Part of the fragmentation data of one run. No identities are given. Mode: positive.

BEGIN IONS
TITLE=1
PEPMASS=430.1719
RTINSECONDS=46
413.1029 49
395.1359 46
395.0924 100
377.1285 54
377.0807 51
367.1005 46
359.1150 36
359.0736 23
349.1295 43
349.0919 59
331.1181 36
331.0858 39
321.0968 23
313.1077 26
303.1232 25
303.0860 22
285.1129 24
259.0970 22
END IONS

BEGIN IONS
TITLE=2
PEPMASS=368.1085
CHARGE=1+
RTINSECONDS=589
351.2170 89
333.2069 100
319.1911 88
319.1545 95
315.1954 44
305.2114 42
291.1962 46
291.1598 80
273.1851 64
217.1227 41
173.1327 41
171.1168 46
133.1013 58
121.1018 65
119.0857 56
109.1012 46
95.0856 73
81.0701 44
END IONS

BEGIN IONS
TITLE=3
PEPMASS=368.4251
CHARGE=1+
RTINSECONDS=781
368.4257 100
317.8743 4
303.9201 3
299.8624 4
220.9356 6
215.9080 2
151.0011 2
91.8926 5
90.9768 17
78.9112 2
END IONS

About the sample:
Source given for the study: Ocean Environmental Samples
MS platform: Q Exactive
Sample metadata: method: Q Exactive LC-MS
Title: 220420 PlumesBlooms EnvMetabOrbi
MassIVE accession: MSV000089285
